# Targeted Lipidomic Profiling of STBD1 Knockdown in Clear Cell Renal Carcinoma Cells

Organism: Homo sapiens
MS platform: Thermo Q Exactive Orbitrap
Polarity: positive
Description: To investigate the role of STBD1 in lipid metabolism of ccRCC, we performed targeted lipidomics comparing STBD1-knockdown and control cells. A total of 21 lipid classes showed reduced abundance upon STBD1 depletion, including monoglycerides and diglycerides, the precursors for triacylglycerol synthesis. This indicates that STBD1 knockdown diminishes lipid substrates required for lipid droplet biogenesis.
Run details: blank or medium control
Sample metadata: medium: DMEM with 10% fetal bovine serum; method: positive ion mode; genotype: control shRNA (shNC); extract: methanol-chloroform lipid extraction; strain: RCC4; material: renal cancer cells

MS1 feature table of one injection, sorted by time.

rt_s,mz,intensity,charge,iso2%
291,711.5306,2.0e4,3,-
291,860.6679,1.9e4,-,-
293,662.4984,1.2e5,3,-
294,453.2292,2.8e5,1,-
294,426.4669,2.1e5,-,-
294,338.0926,6.4e4,-,-
294,491.4575,2.2e4,-,-
294,361.1932,1.9e4,-,-
294,685.2041,1.8e4,-,-
296,518.3763,3.7e5,1,7
296,532.3921,2.3e5,1,6
296,511.2743,2.1e5,1,7
296,504.3605,1.8e5,1,-
296,417.2552,8.5e4,1,-
296,984.7302,7.7e4,2,-
296,816.6407,2.5e4,1,-
296,400.3215,1.9e4,-,-
298,517.3558,2.8e5,1,5
298,546.4076,1.5e5,1,-
298,531.3715,1.2e5,1,17
298,490.3449,7.3e4,1,-
298,536.3268,2.8e4,-,-
298,590.5151,2.1e4,-,-
301,492.4756,2.0e4,-,-
303,772.6156,2.5e4,1,-
306,368.4255,2.7e5,1,3
306,451.4992,5.4e4,1,-
308,340.3578,6.9e4,1,-
308,728.5898,2.8e4,1,-
311,326.3421,7.9e4,1,-
311,1013.7540,5.3e4,2,-
313,681.8467,9.6e4,3,-
313,267.7648,2.0e4,-,-
315,684.5633,3.4e4,1,-
315,330.3074,1.8e4,-,-
316,642.4378,3.9e4,1,-
316,625.4112,2.7e4,1,-
316,386.3996,2.7e4,-,-
318,702.2153,2.8e4,1,66
318,467.2451,1.9e4,-,-
320,640.5370,3.9e4,1,-
321,367.3188,6.0e4,-,-
321,312.3263,3.5e4,-,-
321,606.4507,2.0e4,-,-
323,385.2740,9.0e4,1,-
323,701.1940,8.0e4,3,-
323,528.4998,5.4e4,-,-
323,884.5452,4.0e4,1,-
323,1042.7737,3.5e4,2,-
325,613.6252,3.2e4,1,-
326,596.5108,4.2e4,1,-
326,889.5007,2.6e4,1,-
326,867.5185,2.2e4,1,-
326,630.4963,1.8e4,1,-
328,546.5226,2.1e4,-,-
328,911.4825,1.9e4,-,-
330,371.1014,1.1e5,1,17
330,509.3161,7.7e4,-,-
330,355.0701,3.6e4,-,-
331,588.4545,2.8e5,1,8
331,574.4393,1.4e5,1,-
331,360.3238,1.4e5,1,-
331,552.4842,5.8e4,1,-
331,340.3576,5.4e4,-,-
331,532.3927,4.5e4,-,-
331,849.5078,3.7e4,1,-
331,560.4232,2.8e4,-,-
331,546.4068,2.5e4,-,-
333,675.6769,3.5e5,1,-
333,451.3762,1.1e5,1,-
333,411.3834,9.3e4,-,-
333,321.3154,9.0e4,-,-
333,422.2935,6.7e4,1,-
333,278.8933,6.5e4,-,-
333,679.4361,5.4e4,1,-
333,393.3729,3.0e4,-,-
333,1071.7938,2.0e4,2,-
333,469.3927,1.9e4,-,-
333,392.3137,1.8e4,-,-
335,406.3294,2.9e5,1,4
335,288.9220,2.8e5,-,-
335,340.3211,1.5e5,1,-
335,220.9345,7.6e4,-,-
335,424.8971,5.6e4,-,-
335,350.8925,4.4e4,-,-
335,720.5409,4.3e4,3,-
335,266.1727,3.5e4,-,-
335,488.3952,2.7e4,-,-
335,272.9443,2.5e4,-,-
335,280.8903,2.5e4,-,-
335,306.8947,2.3e4,-,-
335,330.3368,2.3e4,-,-
335,482.8562,2.2e4,-,-
335,576.4184,2.1e4,-,-
335,432.3001,2.1e4,-,-
335,772.5500,2.0e4,1,-
335,475.2987,1.9e4,-,-
335,419.3156,1.8e4,-,-
336,586.4690,2.9e5,1,-
336,800.5802,4.7e4,1,-
